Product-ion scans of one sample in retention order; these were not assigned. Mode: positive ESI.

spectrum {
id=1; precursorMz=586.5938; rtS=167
| ProductMz | INTENSITY |
| ----- | ----- |
| 120.0800 | 80 |
| 130.0631 | 40 |
| 132.0787 | 41 |
| 159.0891 | 100 |
| 181.0794 | 30 |
| 187.1060 | 66 |
| 188.0664 | 36 |
| 201.1192 | 41 |
| 234.1233 | 38 |
| 235.1051 | 51 |
| 306.1548 | 34 |
| 329.1536 | 34 |
| 341.1503 | 43 |
| 376.1827 | 31 |
}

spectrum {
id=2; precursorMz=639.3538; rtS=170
| ProductMz | INTENSITY |
| ----- | ----- |
| 120.0818 | 66 |
| 129.1035 | 25 |
| 169.1344 | 100 |
| 175.1201 | 27 |
| 217.1394 | 88 |
| 218.1404 | 41 |
| 219.1490 | 49 |
| 221.1294 | 25 |
| 225.1262 | 25 |
| 227.1004 | 25 |
| 245.1324 | 55 |
| 251.1215 | 39 |
| 298.1745 | 28 |
| 375.2350 | 25 |
}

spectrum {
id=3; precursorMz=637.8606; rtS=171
| ProductMz | INTENSITY |
| ----- | ----- |
| 136.0748 | 21 |
| 171.1466 | 19 |
| 175.1169 | 18 |
| 185.1621 | 13 |
| 199.1433 | 11 |
| 199.1779 | 77 |
| 200.1806 | 12 |
| 227.1724 | 100 |
| 228.1751 | 14 |
| 256.1402 | 16 |
| 284.1353 | 12 |
| 326.2394 | 29 |
| 327.2427 | 10 |
| 344.1734 | 16 |
}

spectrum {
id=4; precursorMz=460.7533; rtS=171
| ProductMz | INTENSITY |
| ----- | ----- |
| 120.0809 | 10 |
| 129.1014 | 43 |
| 130.1040 | 7 |
| 141.1012 | 13 |
| 156.1011 | 21 |
| 177.0996 | 12 |
| 183.1109 | 8 |
| 197.1655 | 5 |
| 201.1214 | 100 |
| 202.1229 | 15 |
| 205.0945 | 7 |
| 229.1154 | 8 |
| 242.1836 | 18 |
| 375.2218 | 10 |
}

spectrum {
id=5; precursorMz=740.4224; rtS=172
| ProductMz | INTENSITY |
| ----- | ----- |
| 129.0999 | 46 |
| 183.1146 | 46 |
| 189.1215 | 54 |
| 201.1210 | 65 |
| 212.1012 | 93 |
| 215.1374 | 58 |
| 242.1520 | 46 |
| 245.1235 | 49 |
| 254.1492 | 45 |
| 296.1941 | 75 |
| 299.1695 | 48 |
| 325.1816 | 100 |
| 453.2393 | 50 |
| 627.3362 | 63 |
}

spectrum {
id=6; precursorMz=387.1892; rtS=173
| ProductMz | INTENSITY |
| ----- | ----- |
| 123.0393 | 18 |
| 129.0986 | 14 |
| 165.0489 | 12 |
| 179.1002 | 14 |
| 181.0798 | 19 |
| 183.0580 | 62 |
| 195.0945 | 20 |
| 197.0735 | 9 |
| 223.0898 | 11 |
| 245.0649 | 8 |
| 255.1136 | 100 |
| 256.1190 | 8 |
| 269.1293 | 8 |
| 387.1887 | 61 |
}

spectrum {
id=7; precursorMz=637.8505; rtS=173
| ProductMz | INTENSITY |
| ----- | ----- |
| 129.0984 | 38 |
| 136.0727 | 59 |
| 169.1299 | 43 |
| 185.0857 | 26 |
| 195.0814 | 28 |
| 199.1766 | 55 |
| 227.1696 | 69 |
| 228.1295 | 28 |
| 229.1126 | 32 |
| 260.0969 | 100 |
| 284.1668 | 28 |
| 321.1204 | 26 |
| 325.1751 | 41 |
| 424.2516 | 26 |
}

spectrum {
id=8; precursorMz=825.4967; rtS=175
| ProductMz | INTENSITY |
| ----- | ----- |
| 155.0784 | 8 |
| 199.1766 | 9 |
| 227.1732 | 15 |
| 284.1202 | 47 |
| 285.1216 | 9 |
| 369.2079 | 15 |
| 397.2021 | 37 |
| 486.2498 | 100 |
| 487.2516 | 25 |
| 488.2504 | 7 |
| 510.2859 | 8 |
| 599.3324 | 12 |
| 600.3350 | 7 |
| 825.4977 | 18 |
}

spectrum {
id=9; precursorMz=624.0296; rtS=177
| ProductMz | INTENSITY |
| ----- | ----- |
| 331.9512 | 3 |
| 393.9675 | 4 |
| 413.9731 | 2 |
| 415.9688 | 2 |
| 455.9839 | 3 |
| 475.9903 | 3 |
| 477.9860 | 5 |
| 540.0029 | 12 |
| 558.0131 | 3 |
| 622.0259 | 100 |
| 624.0305 | 3 |
}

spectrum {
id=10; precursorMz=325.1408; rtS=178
| ProductMz | INTENSITY |
| ----- | ----- |
| 123.0333 | 22 |
| 181.0471 | 15 |
| 181.0724 | 41 |
| 183.0519 | 57 |
| 188.0051 | 17 |
| 191.1083 | 15 |
| 193.0695 | 100 |
| 221.0612 | 15 |
| 225.0540 | 15 |
| 226.9845 | 22 |
| 249.0936 | 14 |
| 281.0747 | 22 |
| 307.1301 | 17 |
| 325.1440 | 27 |
}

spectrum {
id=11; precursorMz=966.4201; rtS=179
| ProductMz | INTENSITY |
| ----- | ----- |
| 185.0960 | 19 |
| 201.0876 | 25 |
| 244.1226 | 100 |
| 296.1442 | 65 |
| 313.1303 | 22 |
| 314.1520 | 41 |
| 357.1858 | 40 |
| 385.1757 | 48 |
| 513.2122 | 31 |
| 627.2341 | 19 |
| 726.2833 | 36 |
| 736.2986 | 21 |
| 839.3474 | 25 |
| 966.4166 | 24 |
}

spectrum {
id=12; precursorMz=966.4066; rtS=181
| ProductMz | INTENSITY |
| ----- | ----- |
| 200.0645 | 28 |
| 201.0846 | 43 |
| 244.1184 | 100 |
| 296.1395 | 90 |
| 313.1266 | 29 |
| 314.1456 | 42 |
| 357.1802 | 47 |
| 385.1695 | 52 |
| 453.1578 | 24 |
| 513.2032 | 31 |
| 623.2312 | 27 |
| 726.2722 | 42 |
| 839.3368 | 31 |
| 966.4062 | 36 |
}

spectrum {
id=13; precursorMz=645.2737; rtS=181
| ProductMz | INTENSITY |
| ----- | ----- |
| 171.0806 | 16 |
| 173.0955 | 17 |
| 200.0646 | 29 |
| 201.0851 | 20 |
| 212.0618 | 61 |
| 226.1110 | 18 |
| 244.1181 | 100 |
| 284.1414 | 21 |
| 296.1387 | 28 |
| 297.0986 | 15 |
| 299.1136 | 22 |
| 325.1239 | 32 |
| 357.1800 | 16 |
| 412.1765 | 17 |
}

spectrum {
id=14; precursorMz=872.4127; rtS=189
| ProductMz | INTENSITY |
| ----- | ----- |
| 127.0859 | 12 |
| 143.1177 | 22 |
| 175.0901 | 31 |
| 175.1183 | 30 |
| 203.0842 | 43 |
| 260.1055 | 100 |
| 302.1513 | 12 |
| 304.1610 | 15 |
| 345.1927 | 50 |
| 346.1979 | 12 |
| 373.1877 | 32 |
| 451.2283 | 20 |
| 564.3131 | 19 |
| 793.3808 | 16 |
}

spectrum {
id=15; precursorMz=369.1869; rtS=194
| ProductMz | INTENSITY |
| ----- | ----- |
| 107.0839 | 19 |
| 123.0407 | 20 |
| 140.9973 | 21 |
| 149.1293 | 17 |
| 171.0379 | 17 |
| 181.0837 | 21 |
| 183.0645 | 29 |
| 184.0581 | 18 |
| 225.1453 | 19 |
| 237.1070 | 100 |
| 238.1113 | 21 |
| 255.1169 | 55 |
| 337.1946 | 17 |
| 369.1862 | 20 |
}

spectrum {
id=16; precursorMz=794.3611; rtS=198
| ProductMz | INTENSITY |
| ----- | ----- |
| 110.0726 | 20 |
| 120.0799 | 100 |
| 121.0822 | 19 |
| 130.0472 | 18 |
| 148.0611 | 42 |
| 246.0886 | 22 |
| 261.1555 | 18 |
| 295.1263 | 80 |
| 297.1367 | 27 |
| 345.1895 | 24 |
| 349.1430 | 18 |
| 373.1835 | 18 |
| 711.9287 | 20 |
| 729.9392 | 17 |
}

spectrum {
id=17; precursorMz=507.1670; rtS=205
| ProductMz | INTENSITY |
| ----- | ----- |
| 133.0645 | 100 |
| 134.0687 | 11 |
| 189.0223 | 46 |
| 207.0314 | 53 |
| 208.0343 | 10 |
| 225.0422 | 75 |
| 243.0535 | 45 |
| 282.0707 | 26 |
| 300.0793 | 10 |
| 314.0578 | 8 |
| 339.0888 | 14 |
| 357.1000 | 11 |
| 372.0632 | 17 |
| 375.1111 | 32 |
}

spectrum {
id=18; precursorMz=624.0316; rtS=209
| ProductMz | INTENSITY |
| ----- | ----- |
| 393.9689 | 3 |
| 455.9860 | 2 |
| 475.9915 | 3 |
| 477.9879 | 5 |
| 540.0046 | 11 |
| 558.0143 | 4 |
| 622.0281 | 100 |
| 624.0310 | 2 |
}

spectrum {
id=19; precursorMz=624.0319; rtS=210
| ProductMz | INTENSITY |
| ----- | ----- |
| 393.9688 | 3 |
| 455.9847 | 3 |
| 475.9917 | 3 |
| 477.9884 | 5 |
| 540.0043 | 12 |
| 558.0145 | 4 |
| 622.0284 | 100 |
| 624.0320 | 2 |
}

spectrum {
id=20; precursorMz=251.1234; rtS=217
| ProductMz | INTENSITY |
| ----- | ----- |
| 105.0021 | 30 |
| 115.9594 | 100 |
| 128.0601 | 28 |
| 132.9947 | 29 |
| 133.0612 | 33 |
| 135.0612 | 42 |
| 136.0720 | 86 |
| 141.0586 | 35 |
| 159.1122 | 44 |
| 170.9953 | 29 |
| 172.0835 | 35 |
| 206.9956 | 33 |
| 218.0115 | 29 |
| 221.1869 | 33 |
}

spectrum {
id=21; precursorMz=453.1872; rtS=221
| ProductMz | INTENSITY |
| ----- | ----- |
| 97.9704 | 14 |
| 123.0874 | 13 |
| 133.0688 | 13 |
| 170.0737 | 15 |
| 183.0319 | 19 |
| 221.1080 | 15 |
| 223.0931 | 19 |
| 273.0188 | 14 |
| 279.1686 | 13 |
| 291.1716 | 17 |
| 345.9780 | 13 |
| 404.2956 | 13 |
| 413.9732 | 14 |
| 453.1877 | 100 |
}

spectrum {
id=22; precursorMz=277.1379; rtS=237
| ProductMz | INTENSITY |
| ----- | ----- |
| 107.9999 | 7 |
| 109.1036 | 7 |
| 111.0369 | 7 |
| 123.0785 | 6 |
| 149.0194 | 12 |
| 175.0408 | 7 |
| 193.1512 | 6 |
| 201.0405 | 18 |
| 204.1094 | 8 |
| 213.9185 | 7 |
| 218.1061 | 6 |
| 219.0535 | 7 |
| 225.1092 | 6 |
| 277.1364 | 100 |
}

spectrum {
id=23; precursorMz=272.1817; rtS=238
| ProductMz | INTENSITY |
| ----- | ----- |
| 109.1001 | 18 |
| 111.0780 | 11 |
| 123.0787 | 8 |
| 125.0951 | 9 |
| 135.0788 | 16 |
| 137.0938 | 12 |
| 139.0743 | 19 |
| 149.1306 | 26 |
| 151.1470 | 21 |
| 167.1403 | 32 |
| 191.1406 | 11 |
| 195.1350 | 100 |
| 196.1373 | 21 |
| 255.1559 | 6 |
}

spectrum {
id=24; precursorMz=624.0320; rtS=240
| ProductMz | INTENSITY |
| ----- | ----- |
| 393.9698 | 3 |
| 413.9743 | 2 |
| 415.9713 | 2 |
| 455.9849 | 3 |
| 475.9907 | 3 |
| 477.9880 | 6 |
| 540.0041 | 13 |
| 558.0136 | 4 |
| 622.0287 | 100 |
| 624.0314 | 2 |
}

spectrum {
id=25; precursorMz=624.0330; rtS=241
| ProductMz | INTENSITY |
| ----- | ----- |
| 393.9691 | 4 |
| 413.9744 | 2 |
| 415.9710 | 2 |
| 455.9859 | 4 |
| 475.9905 | 3 |
| 477.9879 | 6 |
| 540.0056 | 13 |
| 558.0151 | 4 |
| 622.0282 | 100 |
| 624.0314 | 2 |
}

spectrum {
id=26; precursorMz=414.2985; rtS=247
| ProductMz | INTENSITY |
| ----- | ----- |
| 231.1099 | 15 |
| 256.1068 | 30 |
| 257.0914 | 37 |
| 259.1797 | 25 |
| 261.0639 | 17 |
| 274.1176 | 49 |
| 275.1188 | 16 |
| 289.1176 | 13 |
| 300.0918 | 29 |
| 317.1239 | 74 |
| 318.1220 | 17 |
| 330.1803 | 20 |
| 373.1867 | 100 |
| 374.1856 | 26 |
}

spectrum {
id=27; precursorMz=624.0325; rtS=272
| ProductMz | INTENSITY |
| ----- | ----- |
| 393.9691 | 3 |
| 413.9754 | 2 |
| 415.9703 | 2 |
| 455.9861 | 2 |
| 475.9919 | 4 |
| 477.9883 | 5 |
| 540.0053 | 12 |
| 558.0152 | 4 |
| 622.0282 | 100 |
| 624.0314 | 3 |
}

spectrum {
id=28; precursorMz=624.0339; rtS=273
| ProductMz | INTENSITY |
| ----- | ----- |
| 393.9692 | 4 |
| 455.9849 | 3 |
| 475.9911 | 3 |
| 477.9879 | 5 |
| 540.0045 | 12 |
| 558.0135 | 4 |
| 622.0289 | 100 |
| 624.0323 | 2 |
}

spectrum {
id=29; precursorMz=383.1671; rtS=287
| ProductMz | INTENSITY |
| ----- | ----- |
| 115.0514 | 9 |
| 121.0721 | 9 |
| 175.0150 | 100 |
| 200.8616 | 9 |
| 227.0436 | 10 |
| 231.0779 | 13 |
| 242.0400 | 9 |
| 253.0999 | 10 |
| 267.2040 | 10 |
| 275.0656 | 17 |
| 313.2033 | 12 |
| 328.9993 | 8 |
| 331.1271 | 40 |
| 331.2083 | 13 |
}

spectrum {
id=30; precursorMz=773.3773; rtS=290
| ProductMz | INTENSITY |
| ----- | ----- |
| 175.0146 | 14 |
| 181.0224 | 2 |
| 231.0772 | 6 |
| 275.0663 | 6 |
| 331.1298 | 100 |
| 332.1335 | 18 |
| 333.1348 | 4 |
| 387.1922 | 63 |
| 388.1963 | 15 |
}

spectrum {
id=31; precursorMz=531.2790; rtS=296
| ProductMz | INTENSITY |
| ----- | ----- |
| 107.0863 | 3 |
| 111.0455 | 2 |
| 119.0876 | 100 |
| 120.0899 | 9 |
| 129.0565 | 2 |
| 133.0664 | 13 |
| 135.0816 | 7 |
| 263.1299 | 10 |
}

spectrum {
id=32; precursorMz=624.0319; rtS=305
| ProductMz | INTENSITY |
| ----- | ----- |
| 331.9532 | 2 |
| 393.9689 | 3 |
| 413.9753 | 3 |
| 415.9709 | 2 |
| 455.9858 | 3 |
| 475.9926 | 4 |
| 477.9874 | 5 |
| 540.0046 | 13 |
| 558.0137 | 4 |
| 622.0285 | 100 |
| 624.0325 | 3 |
}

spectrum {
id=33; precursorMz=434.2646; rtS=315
| ProductMz | INTENSITY |
| ----- | ----- |
| 103.0579 | 39 |
| 107.0860 | 64 |
| 117.0686 | 39 |
| 119.0853 | 67 |
| 135.0797 | 100 |
| 140.9973 | 37 |
| 160.9277 | 35 |
| 210.1045 | 36 |
| 210.1840 | 42 |
| 246.9415 | 38 |
| 249.1423 | 38 |
| 282.1426 | 38 |
| 303.1181 | 73 |
| 307.1541 | 34 |
}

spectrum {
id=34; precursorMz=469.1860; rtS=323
| ProductMz | INTENSITY |
| ----- | ----- |
| 95.0493 | 9 |
| 97.9922 | 9 |
| 137.0552 | 9 |
| 140.0689 | 11 |
| 172.0628 | 9 |
| 175.9460 | 9 |
| 201.0702 | 9 |
| 225.0797 | 9 |
| 229.0063 | 12 |
| 275.1243 | 13 |
| 282.0391 | 9 |
| 430.2431 | 10 |
| 449.2076 | 10 |
| 469.1864 | 100 |
}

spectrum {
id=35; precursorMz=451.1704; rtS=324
| ProductMz | INTENSITY |
| ----- | ----- |
| 111.0800 | 12 |
| 139.9983 | 12 |
| 141.1045 | 12 |
| 152.0563 | 12 |
| 231.9091 | 13 |
| 275.1679 | 12 |
| 280.0563 | 15 |
| 280.2635 | 16 |
| 292.9144 | 13 |
| 305.1333 | 13 |
| 311.2556 | 18 |
| 385.1048 | 12 |
| 432.2698 | 12 |
| 451.1695 | 100 |
}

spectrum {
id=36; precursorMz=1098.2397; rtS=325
| ProductMz | INTENSITY |
| ----- | ----- |
| 104.1056 | 31 |
| 169.1335 | 33 |
| 183.1135 | 43 |
| 197.1279 | 30 |
| 229.1302 | 24 |
| 257.1241 | 56 |
| 285.1546 | 23 |
| 312.1735 | 36 |
| 328.1977 | 68 |
| 356.1935 | 100 |
| 357.1926 | 27 |
| 492.2424 | 24 |
| 552.3088 | 28 |
| 845.4095 | 26 |
}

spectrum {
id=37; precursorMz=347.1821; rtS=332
| ProductMz | INTENSITY |
| ----- | ----- |
| 135.1144 | 10 |
| 136.0796 | 6 |
| 182.9971 | 6 |
| 188.9906 | 7 |
| 219.0165 | 6 |
| 228.1077 | 6 |
| 244.1226 | 6 |
| 271.0159 | 6 |
| 290.1111 | 8 |
| 291.1163 | 16 |
| 292.1234 | 5 |
| 303.1851 | 6 |
| 316.9965 | 6 |
| 347.1807 | 100 |
}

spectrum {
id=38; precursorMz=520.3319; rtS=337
| ProductMz | INTENSITY |
| ----- | ----- |
| 104.1061 | 17 |
| 124.9978 | 7 |
| 184.0711 | 100 |
| 185.0732 | 6 |
| 258.1055 | 3 |
| 337.2675 | 3 |
| 502.3199 | 5 |
| 520.3313 | 17 |
}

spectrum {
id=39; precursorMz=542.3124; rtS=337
| ProductMz | INTENSITY |
| ----- | ----- |
| 104.1054 | 34 |
| 105.1070 | 3 |
| 146.9794 | 22 |
| 176.9891 | 3 |
| 184.0698 | 14 |
| 337.2674 | 14 |
| 338.2743 | 3 |
| 473.1901 | 3 |
| 483.2403 | 100 |
| 484.2428 | 28 |
| 485.2456 | 4 |
| 502.3217 | 4 |
| 503.3251 | 3 |
| 542.3112 | 15 |
}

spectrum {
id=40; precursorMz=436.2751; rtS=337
| ProductMz | INTENSITY |
| ----- | ----- |
| 98.9847 | 23 |
| 118.0843 | 7 |
| 135.1148 | 7 |
| 155.0060 | 8 |
| 184.0719 | 13 |
| 219.9883 | 7 |
| 240.9710 | 6 |
| 254.1682 | 7 |
| 264.2643 | 100 |
| 265.2675 | 26 |
| 282.2745 | 54 |
| 405.1618 | 10 |
| 418.2632 | 14 |
| 436.2775 | 25 |
}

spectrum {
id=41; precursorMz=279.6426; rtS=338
| ProductMz | INTENSITY |
| ----- | ----- |
| 104.1065 | 45 |
| 112.9904 | 53 |
| 118.9184 | 27 |
| 124.9977 | 44 |
| 135.9218 | 16 |
| 136.9293 | 63 |
| 154.9400 | 17 |
| 162.9445 | 55 |
| 180.9543 | 25 |
| 184.0706 | 100 |
| 192.9552 | 19 |
| 198.9636 | 17 |
| 210.9652 | 17 |
| 228.9714 | 16 |
}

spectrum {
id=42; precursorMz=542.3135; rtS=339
| ProductMz | INTENSITY |
| ----- | ----- |
| 104.1059 | 39 |
| 105.1097 | 2 |
| 146.9797 | 22 |
| 184.0700 | 6 |
| 337.2676 | 14 |
| 338.2713 | 4 |
| 439.2169 | 4 |
| 455.1761 | 2 |
| 473.1909 | 2 |
| 483.2405 | 100 |
| 484.2430 | 23 |
| 485.2461 | 6 |
| 502.3186 | 3 |
| 542.3121 | 15 |
}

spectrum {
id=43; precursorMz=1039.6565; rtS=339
| ProductMz | INTENSITY |
| ----- | ----- |
| 104.1059 | 13 |
| 184.0710 | 24 |
| 502.3204 | 5 |
| 520.3314 | 100 |
| 521.3340 | 26 |
| 522.3367 | 5 |
| 542.3120 | 3 |
| 1039.6573 | 10 |
}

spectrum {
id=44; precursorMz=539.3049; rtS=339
| ProductMz | INTENSITY |
| ----- | ----- |
| 95.0857 | 3 |
| 104.1059 | 37 |
| 146.9799 | 23 |
| 180.9545 | 3 |
| 184.0703 | 10 |
| 240.0974 | 5 |
| 319.1896 | 5 |
| 337.2697 | 12 |
| 338.2719 | 3 |
| 439.2185 | 3 |
| 473.1881 | 7 |
| 483.2401 | 100 |
| 484.2427 | 12 |
| 502.3187 | 6 |
}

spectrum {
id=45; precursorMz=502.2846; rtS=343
| ProductMz | INTENSITY |
| ----- | ----- |
| 98.9832 | 12 |
| 106.0475 | 9 |
| 155.0077 | 22 |
| 173.0216 | 9 |
| 175.0216 | 10 |
| 184.0710 | 36 |
| 185.0764 | 12 |
| 186.0737 | 21 |
| 239.2301 | 11 |
| 240.2349 | 11 |
| 313.2683 | 40 |
| 314.2708 | 100 |
| 315.2745 | 25 |
| 327.2685 | 12 |
}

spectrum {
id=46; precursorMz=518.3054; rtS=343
| ProductMz | INTENSITY |
| ----- | ----- |
| 104.1042 | 20 |
| 124.9959 | 6 |
| 146.9771 | 56 |
| 184.0677 | 100 |
| 185.0700 | 6 |
| 239.2294 | 5 |
| 257.2396 | 6 |
| 258.0995 | 5 |
| 313.2630 | 60 |
| 314.2667 | 13 |
| 449.1814 | 8 |
| 459.2325 | 37 |
| 460.2369 | 7 |
| 518.3045 | 12 |
}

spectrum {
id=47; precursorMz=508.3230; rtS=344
| ProductMz | INTENSITY |
| ----- | ----- |
| 104.1042 | 14 |
| 105.1072 | 2 |
| 124.9956 | 7 |
| 146.9764 | 2 |
| 184.0678 | 100 |
| 185.0714 | 6 |
| 258.1025 | 3 |
| 313.2637 | 3 |
| 325.2627 | 4 |
| 337.2642 | 9 |
| 338.2678 | 2 |
| 490.3132 | 2 |
| 491.3114 | 3 |
| 508.3220 | 15 |
}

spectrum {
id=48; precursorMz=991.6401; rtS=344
| ProductMz | INTENSITY |
| ----- | ----- |
| 104.1031 | 3 |
| 184.0678 | 100 |
| 185.0698 | 7 |
| 198.0874 | 2 |
| 313.2668 | 2 |
| 478.3111 | 3 |
| 496.3241 | 47 |
| 497.3253 | 12 |
| 518.3055 | 3 |
| 519.3124 | 2 |
| 622.0058 | 3 |
| 991.6349 | 8 |
}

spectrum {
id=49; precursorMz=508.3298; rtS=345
| ProductMz | INTENSITY |
| ----- | ----- |
| 98.9822 | 3 |
| 104.1056 | 18 |
| 105.1084 | 2 |
| 124.9977 | 9 |
| 155.0074 | 3 |
| 166.0584 | 3 |
| 184.0697 | 100 |
| 185.0732 | 6 |
| 258.1044 | 3 |
| 325.2657 | 6 |
| 337.2659 | 20 |
| 338.2693 | 5 |
| 490.3202 | 5 |
| 508.3292 | 16 |
}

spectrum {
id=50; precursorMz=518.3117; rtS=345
| ProductMz | INTENSITY |
| ----- | ----- |
| 98.9821 | 2 |
| 104.1057 | 17 |
| 124.9984 | 8 |
| 146.9787 | 20 |
| 184.0695 | 100 |
| 185.0732 | 4 |
| 257.2406 | 4 |
| 313.2674 | 17 |
| 314.2729 | 5 |
| 337.2674 | 4 |
| 433.2266 | 3 |
| 459.2370 | 10 |
| 502.3188 | 3 |
| 518.3068 | 6 |
}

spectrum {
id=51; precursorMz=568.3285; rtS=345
| ProductMz | INTENSITY |
| ----- | ----- |
| 67.0998 | 9 |
| 104.1043 | 38 |
| 124.9979 | 9 |
| 148.1137 | 9 |
| 162.9480 | 9 |
| 184.0694 | 100 |
| 196.0086 | 9 |
| 240.1315 | 9 |
| 251.1562 | 8 |
| 302.0871 | 9 |
| 428.2505 | 10 |
| 494.1748 | 10 |
| 507.0768 | 9 |
| 568.3221 | 14 |
}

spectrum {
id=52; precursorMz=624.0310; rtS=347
| ProductMz | INTENSITY |
| ----- | ----- |
| 331.9521 | 3 |
| 393.9681 | 4 |
| 415.9706 | 2 |
| 455.9844 | 3 |
| 475.9925 | 4 |
| 477.9881 | 6 |
| 540.0045 | 14 |
| 558.0143 | 4 |
| 622.0284 | 100 |
| 624.0334 | 2 |
}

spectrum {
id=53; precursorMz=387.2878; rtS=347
| ProductMz | INTENSITY |
| ----- | ----- |
| 175.0154 | 88 |
| 175.9807 | 7 |
| 176.0139 | 7 |
| 186.1350 | 7 |
| 229.0606 | 10 |
| 231.0763 | 29 |
| 241.0562 | 10 |
| 259.0725 | 25 |
| 290.0029 | 8 |
| 315.1334 | 100 |
| 316.1360 | 32 |
| 327.9114 | 7 |
| 371.1965 | 21 |
| 372.2057 | 8 |
}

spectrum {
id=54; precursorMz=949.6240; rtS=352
| ProductMz | INTENSITY |
| ----- | ----- |
| 104.1075 | 12 |
| 184.0732 | 23 |
| 185.0759 | 2 |
| 478.3258 | 5 |
| 479.3293 | 2 |
| 496.3397 | 100 |
| 497.3435 | 28 |
| 498.3426 | 4 |
}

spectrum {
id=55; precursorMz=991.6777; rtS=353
| ProductMz | INTENSITY |
| ----- | ----- |
| 104.1083 | 34 |
| 184.0750 | 50 |
| 185.0767 | 4 |
| 258.1107 | 2 |
| 478.3298 | 20 |
| 479.3324 | 5 |
| 496.3440 | 100 |
| 497.0742 | 6 |
| 497.3453 | 85 |
| 498.3459 | 14 |
| 510.3552 | 4 |
| 599.4388 | 5 |
| 991.6756 | 33 |
}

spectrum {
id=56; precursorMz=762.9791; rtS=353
| ProductMz | INTENSITY |
| ----- | ----- |
| 104.1074 | 100 |
| 105.1099 | 10 |
| 184.0737 | 14 |
| 313.2715 | 14 |
| 459.2460 | 18 |
| 478.3282 | 15 |
| 479.3328 | 6 |
| 485.7751 | 12 |
| 496.3398 | 9 |
| 515.3130 | 44 |
| 515.8162 | 21 |
| 516.3157 | 6 |
| 518.3202 | 21 |
| 762.9819 | 9 |
}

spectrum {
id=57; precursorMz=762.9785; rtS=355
| ProductMz | INTENSITY |
| ----- | ----- |
| 104.1075 | 100 |
| 105.1100 | 12 |
| 184.0725 | 20 |
| 313.2728 | 14 |
| 459.2466 | 31 |
| 460.2532 | 11 |
| 478.3276 | 21 |
| 485.7758 | 12 |
| 496.3382 | 12 |
| 515.3102 | 41 |
| 515.8112 | 21 |
| 518.3203 | 30 |
| 519.3234 | 11 |
| 762.9791 | 12 |
}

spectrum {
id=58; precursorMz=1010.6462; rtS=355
| ProductMz | INTENSITY |
| ----- | ----- |
| 104.1077 | 47 |
| 105.1103 | 3 |
| 459.2477 | 41 |
| 460.2505 | 7 |
| 478.3268 | 2 |
| 496.3408 | 6 |
| 510.3546 | 6 |
| 515.3121 | 4 |
| 518.3201 | 100 |
| 519.3240 | 20 |
| 762.9789 | 5 |
| 763.4784 | 3 |
| 763.9810 | 3 |
| 1010.6489 | 4 |
}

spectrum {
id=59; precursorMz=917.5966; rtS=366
| ProductMz | INTENSITY |
| ----- | ----- |
| 266.2833 | 14 |
| 284.2937 | 11 |
| 308.2934 | 6 |
| 339.2885 | 93 |
| 340.2912 | 23 |
| 419.2531 | 7 |
| 420.2832 | 9 |
| 438.2975 | 69 |
| 439.2994 | 13 |
| 462.2958 | 30 |
| 463.3000 | 7 |
| 480.3074 | 100 |
| 481.3107 | 27 |
| 482.3587 | 8 |
}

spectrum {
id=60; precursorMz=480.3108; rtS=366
| ProductMz | INTENSITY |
| ----- | ----- |
| 104.1070 | 3 |
| 135.1168 | 3 |
| 155.0100 | 4 |
| 173.0205 | 2 |
| 184.0731 | 3 |
| 216.0624 | 2 |
| 265.2519 | 3 |
| 308.2943 | 15 |
| 309.2963 | 4 |
| 339.2898 | 100 |
| 340.2923 | 17 |
| 341.2937 | 3 |
}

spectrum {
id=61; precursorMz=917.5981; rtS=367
| ProductMz | INTENSITY |
| ----- | ----- |
| 216.0629 | 7 |
| 266.2834 | 12 |
| 284.2941 | 9 |
| 308.2943 | 7 |
| 339.2890 | 98 |
| 340.2913 | 23 |
| 419.2545 | 8 |
| 420.2850 | 8 |
| 438.2972 | 69 |
| 439.2992 | 12 |
| 462.2968 | 28 |
| 463.3000 | 7 |
| 480.3082 | 100 |
| 481.3103 | 21 |
}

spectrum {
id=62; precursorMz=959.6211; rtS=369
| ProductMz | INTENSITY |
| ----- | ----- |
| 104.1074 | 13 |
| 184.0731 | 24 |
| 185.0795 | 2 |
| 339.2862 | 5 |
| 480.3417 | 8 |
| 504.3440 | 6 |
| 522.3542 | 100 |
| 523.3583 | 29 |
| 524.3574 | 5 |
}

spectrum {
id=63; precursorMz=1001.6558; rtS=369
| ProductMz | INTENSITY |
| ----- | ----- |
| 104.1072 | 15 |
| 184.0735 | 18 |
| 480.3442 | 40 |
| 481.3475 | 9 |
| 482.3536 | 2 |
| 504.3442 | 5 |
| 522.3550 | 100 |
| 523.3581 | 26 |
| 524.3600 | 4 |
}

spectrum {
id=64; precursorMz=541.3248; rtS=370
| ProductMz | INTENSITY |
| ----- | ----- |
| 104.1066 | 32 |
| 146.9811 | 14 |
| 184.0726 | 4 |
| 240.0979 | 2 |
| 339.2864 | 17 |
| 340.2889 | 3 |
| 441.2318 | 3 |
| 475.2095 | 3 |
| 485.2604 | 100 |
| 486.2624 | 11 |
| 504.2724 | 2 |
| 504.3386 | 6 |
| 505.3427 | 3 |
| 541.3246 | 3 |
}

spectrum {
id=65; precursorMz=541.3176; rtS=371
| ProductMz | INTENSITY |
| ----- | ----- |
| 104.1054 | 36 |
| 105.1081 | 2 |
| 146.9790 | 19 |
| 184.0691 | 4 |
| 240.0939 | 2 |
| 339.2819 | 19 |
| 340.2856 | 3 |
| 441.2257 | 2 |
| 475.2023 | 5 |
| 485.2542 | 100 |
| 486.2562 | 12 |
| 504.2661 | 2 |
| 504.3332 | 7 |
| 541.3158 | 4 |
}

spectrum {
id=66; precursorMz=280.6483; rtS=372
| ProductMz | INTENSITY |
| ----- | ----- |
| 104.1047 | 46 |
| 112.9886 | 52 |
| 118.9181 | 34 |
| 124.9967 | 31 |
| 136.9287 | 62 |
| 154.9400 | 31 |
| 162.9440 | 39 |
| 166.0615 | 21 |
| 180.9541 | 43 |
| 184.0698 | 100 |
| 185.0717 | 20 |
| 198.9626 | 22 |
| 210.9612 | 22 |
| 228.9717 | 21 |
}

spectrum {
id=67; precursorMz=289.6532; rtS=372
| ProductMz | INTENSITY |
| ----- | ----- |
| 104.1037 | 30 |
| 124.9973 | 76 |
| 131.0005 | 29 |
| 170.9106 | 31 |
| 184.0699 | 100 |
| 196.9263 | 34 |
| 199.9331 | 29 |
| 206.9197 | 44 |
| 214.9387 | 48 |
| 237.9895 | 52 |
| 240.0950 | 28 |
| 256.0020 | 54 |
| 258.0085 | 26 |
| 259.0082 | 27 |
}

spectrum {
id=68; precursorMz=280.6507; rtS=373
| ProductMz | INTENSITY |
| ----- | ----- |
| 104.1065 | 69 |
| 112.9893 | 41 |
| 118.9180 | 40 |
| 124.9974 | 25 |
| 130.9971 | 26 |
| 136.9286 | 98 |
| 149.0183 | 53 |
| 154.9391 | 41 |
| 162.9437 | 81 |
| 180.9568 | 44 |
| 184.0715 | 100 |
| 190.9596 | 24 |
| 192.9542 | 39 |
| 198.9629 | 36 |
}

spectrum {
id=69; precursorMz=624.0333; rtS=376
| ProductMz | INTENSITY |
| ----- | ----- |
| 393.9698 | 3 |
| 415.9713 | 2 |
| 455.9848 | 3 |
| 475.9921 | 3 |
| 477.9878 | 4 |
| 540.0036 | 13 |
| 558.0143 | 4 |
| 622.0289 | 100 |
| 624.0312 | 2 |
}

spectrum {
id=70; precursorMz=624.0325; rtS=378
| ProductMz | INTENSITY |
| ----- | ----- |
| 393.9694 | 4 |
| 413.9738 | 2 |
| 455.9852 | 3 |
| 475.9948 | 3 |
| 477.9873 | 6 |
| 540.0038 | 15 |
| 541.0075 | 2 |
| 558.0153 | 5 |
| 622.0287 | 100 |
| 624.0312 | 3 |
}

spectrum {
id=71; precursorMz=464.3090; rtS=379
| ProductMz | INTENSITY |
| ----- | ----- |
| 98.9841 | 3 |
| 142.0246 | 2 |
| 155.0078 | 7 |
| 198.0512 | 2 |
| 292.2971 | 100 |
| 293.3003 | 19 |
| 310.3061 | 31 |
| 311.3107 | 6 |
| 390.2736 | 8 |
| 446.2959 | 8 |
| 447.3012 | 3 |
| 464.3080 | 11 |
}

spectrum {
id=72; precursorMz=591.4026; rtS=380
| ProductMz | INTENSITY |
| ----- | ----- |
| 104.1068 | 33 |
| 116.9819 | 12 |
| 152.0613 | 12 |
| 184.0701 | 26 |
| 231.0790 | 13 |
| 251.9566 | 20 |
| 262.9352 | 18 |
| 269.9321 | 12 |
| 274.9750 | 12 |
| 314.0240 | 17 |
| 341.1092 | 15 |
| 370.0664 | 13 |
| 479.2381 | 12 |
| 591.4017 | 100 |
}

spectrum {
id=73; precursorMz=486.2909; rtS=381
| ProductMz | INTENSITY |
| ----- | ----- |
| 120.9643 | 6 |
| 136.9335 | 8 |
| 145.9965 | 5 |
| 172.9494 | 6 |
| 176.9914 | 41 |
| 194.9987 | 5 |
| 210.9668 | 5 |
| 363.2827 | 7 |
| 425.2369 | 5 |
| 443.2482 | 100 |
| 444.2539 | 21 |
| 459.2125 | 13 |
| 460.2146 | 10 |
| 486.2939 | 7 |
}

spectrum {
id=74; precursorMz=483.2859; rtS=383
| ProductMz | INTENSITY |
| ----- | ----- |
| 136.9312 | 29 |
| 176.9925 | 33 |
| 228.9762 | 14 |
| 290.9326 | 12 |
| 292.2963 | 18 |
| 310.3075 | 12 |
| 364.9689 | 13 |
| 425.2388 | 16 |
| 441.2042 | 17 |
| 443.2525 | 100 |
| 459.2165 | 56 |
| 460.2191 | 18 |
| 477.2256 | 16 |
| 478.2280 | 13 |
}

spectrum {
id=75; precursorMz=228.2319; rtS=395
| ProductMz | INTENSITY |
| ----- | ----- |
| 105.0328 | 6 |
| 114.0891 | 11 |
| 114.9663 | 6 |
| 115.0537 | 7 |
| 118.9425 | 9 |
| 126.9716 | 7 |
| 128.9404 | 6 |
| 132.0430 | 7 |
| 145.9286 | 12 |
| 149.0712 | 6 |
| 157.8962 | 6 |
| 186.2151 | 7 |
| 212.2452 | 6 |
| 228.2309 | 100 |
}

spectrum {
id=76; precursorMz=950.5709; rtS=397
| ProductMz | INTENSITY |
| ----- | ----- |
| 155.0098 | 9 |
| 173.0190 | 8 |
| 184.0723 | 56 |
| 260.0529 | 6 |
| 341.3039 | 100 |
| 342.3062 | 23 |
| 354.2978 | 8 |
| 421.2695 | 28 |
| 422.2744 | 9 |
| 508.3021 | 16 |
| 524.3685 | 17 |
| 525.3746 | 8 |
| 526.3113 | 30 |
| 527.3129 | 10 |
}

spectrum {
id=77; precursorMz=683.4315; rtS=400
| ProductMz | INTENSITY |
| ----- | ----- |
| 135.0890 | 2 |
| 184.0734 | 3 |
| 289.8507 | 2 |
| 293.2515 | 2 |
| 313.2684 | 2 |
| 357.1463 | 2 |
| 372.3668 | 2 |
| 413.2102 | 2 |
| 426.2573 | 2 |
| 435.1946 | 2 |
| 605.5538 | 2 |
| 622.0139 | 3 |
| 638.4537 | 2 |
| 683.4318 | 100 |
}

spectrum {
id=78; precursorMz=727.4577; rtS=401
| ProductMz | INTENSITY |
| ----- | ----- |
| 200.1019 | 1 |
| 247.2104 | 2 |
| 263.1581 | 1 |
| 287.2305 | 1 |
| 313.2720 | 4 |
| 343.2283 | 1 |
| 360.9221 | 1 |
| 375.1991 | 1 |
| 435.1911 | 3 |
| 445.2940 | 1 |
| 480.2143 | 1 |
| 641.3361 | 2 |
| 725.0326 | 2 |
| 727.4579 | 100 |
}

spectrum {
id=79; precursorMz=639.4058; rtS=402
| ProductMz | INTENSITY |
| ----- | ----- |
| 133.0866 | 3 |
| 144.0730 | 1 |
| 184.0710 | 2 |
| 186.0863 | 1 |
| 250.0971 | 2 |
| 271.9801 | 2 |
| 292.2370 | 2 |
| 341.2975 | 2 |
| 364.2062 | 1 |
| 406.2291 | 1 |
| 475.6862 | 1 |
| 553.2908 | 3 |
| 630.0438 | 1 |
| 639.4049 | 100 |
}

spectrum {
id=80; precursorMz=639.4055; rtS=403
| ProductMz | INTENSITY |
| ----- | ----- |
| 133.0892 | 2 |
| 167.1085 | 1 |
| 184.0735 | 5 |
| 234.9066 | 1 |
| 271.9814 | 1 |
| 293.2461 | 1 |
| 322.0564 | 1 |
| 335.1173 | 1 |
| 341.3056 | 1 |
| 417.2172 | 1 |
| 471.3305 | 1 |
| 550.1605 | 1 |
| 553.2967 | 2 |
| 639.4055 | 100 |
}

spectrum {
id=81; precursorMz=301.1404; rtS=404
| ProductMz | INTENSITY |
| ----- | ----- |
| 118.9213 | 16 |
| 130.0247 | 7 |
| 136.9304 | 100 |
| 154.9418 | 38 |
| 172.9516 | 23 |
| 186.2180 | 9 |
| 190.9605 | 8 |
| 192.9556 | 29 |
| 210.9695 | 32 |
| 215.9534 | 7 |
| 228.9774 | 9 |
| 243.1826 | 7 |
| 299.3495 | 21 |
| 301.1386 | 9 |
}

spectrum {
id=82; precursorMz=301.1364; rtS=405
| ProductMz | INTENSITY |
| ----- | ----- |
| 118.9203 | 32 |
| 136.9293 | 100 |
| 153.1275 | 12 |
| 154.9403 | 22 |
| 162.9424 | 13 |
| 172.9496 | 23 |
| 184.0707 | 17 |
| 192.9529 | 32 |
| 198.9723 | 12 |
| 228.9746 | 21 |
| 246.9843 | 14 |
| 298.3423 | 13 |
| 299.3431 | 72 |
| 301.1347 | 23 |
}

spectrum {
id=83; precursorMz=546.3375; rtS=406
| ProductMz | INTENSITY |
| ----- | ----- |
| 104.1047 | 25 |
| 146.9780 | 17 |
| 177.1093 | 2 |
| 184.0682 | 3 |
| 247.1982 | 3 |
| 291.2231 | 3 |
| 341.2946 | 21 |
| 342.2975 | 5 |
| 443.2377 | 3 |
| 487.2660 | 100 |
| 488.2682 | 21 |
| 489.2714 | 4 |
| 506.3434 | 3 |
| 546.3375 | 17 |
}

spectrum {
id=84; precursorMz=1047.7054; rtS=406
| ProductMz | INTENSITY |
| ----- | ----- |
| 104.1046 | 9 |
| 184.0685 | 18 |
| 506.3450 | 5 |
| 524.3569 | 100 |
| 525.3595 | 27 |
| 526.3615 | 4 |
| 1047.7045 | 14 |
}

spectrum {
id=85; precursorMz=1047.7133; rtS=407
| ProductMz | INTENSITY |
| ----- | ----- |
| 104.1055 | 11 |
| 184.0701 | 22 |
| 506.3486 | 5 |
| 524.3608 | 100 |
| 525.3628 | 25 |
| 526.3655 | 4 |
| 1047.7117 | 11 |
}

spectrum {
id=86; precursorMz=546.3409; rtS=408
| ProductMz | INTENSITY |
| ----- | ----- |
| 104.1053 | 26 |
| 133.0828 | 2 |
| 146.9787 | 19 |
| 165.0886 | 3 |
| 247.2000 | 4 |
| 291.2243 | 4 |
| 341.2966 | 16 |
| 342.3015 | 4 |
| 443.2441 | 3 |
| 487.2686 | 100 |
| 488.2718 | 25 |
| 489.2737 | 4 |
| 506.3473 | 4 |
| 546.3412 | 14 |
}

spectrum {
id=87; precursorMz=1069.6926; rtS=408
| ProductMz | INTENSITY |
| ----- | ----- |
| 104.1052 | 30 |
| 105.1072 | 3 |
| 184.0685 | 4 |
| 487.2680 | 30 |
| 488.2700 | 8 |
| 524.3599 | 10 |
| 525.3627 | 3 |
| 538.3737 | 3 |
| 546.3405 | 100 |
| 547.3430 | 24 |
| 548.3493 | 3 |
| 1069.6907 | 12 |
}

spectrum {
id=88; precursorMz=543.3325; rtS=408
| ProductMz | INTENSITY |
| ----- | ----- |
| 104.1053 | 31 |
| 105.1077 | 2 |
| 146.9786 | 15 |
| 165.0874 | 4 |
| 184.0703 | 4 |
| 240.0941 | 3 |
| 247.1992 | 4 |
| 291.2248 | 7 |
| 341.2962 | 24 |
| 487.2682 | 100 |
| 488.2692 | 12 |
| 506.3483 | 8 |
| 507.3526 | 2 |
| 543.3302 | 3 |
}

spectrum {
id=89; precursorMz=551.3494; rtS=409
| ProductMz | INTENSITY |
| ----- | ----- |
| 98.9835 | 3 |
| 104.1060 | 4 |
| 155.0092 | 6 |
| 173.0183 | 7 |
| 184.0714 | 13 |
| 220.0373 | 3 |
| 293.2814 | 4 |
| 367.3167 | 35 |
| 368.3192 | 11 |
| 380.3132 | 4 |
| 447.2791 | 3 |
| 506.3550 | 4 |
| 507.3599 | 3 |
| 551.3502 | 100 |
}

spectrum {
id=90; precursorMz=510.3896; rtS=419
| ProductMz | INTENSITY |
| ----- | ----- |
| 104.1070 | 85 |
| 125.0010 | 26 |
| 155.0112 | 10 |
| 166.0619 | 8 |
| 167.9768 | 8 |
| 169.0251 | 26 |
| 184.0722 | 100 |
| 185.0719 | 17 |
| 339.2894 | 23 |
| 341.3043 | 27 |
| 367.3206 | 9 |
| 507.3283 | 90 |
| 508.3307 | 40 |
| 510.3882 | 88 |
}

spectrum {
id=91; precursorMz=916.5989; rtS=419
| ProductMz | INTENSITY |
| ----- | ----- |
| 155.0107 | 6 |
| 294.3160 | 19 |
| 295.3187 | 5 |
| 312.3243 | 14 |
| 313.3265 | 6 |
| 392.2889 | 8 |
| 423.2876 | 3 |
| 448.3163 | 13 |
| 449.3163 | 3 |
| 466.3282 | 100 |
| 467.3312 | 22 |
| 468.3348 | 4 |
}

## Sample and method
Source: Homo sapiens
Instrument: maXis
This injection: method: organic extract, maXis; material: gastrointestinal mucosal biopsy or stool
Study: Human dataset
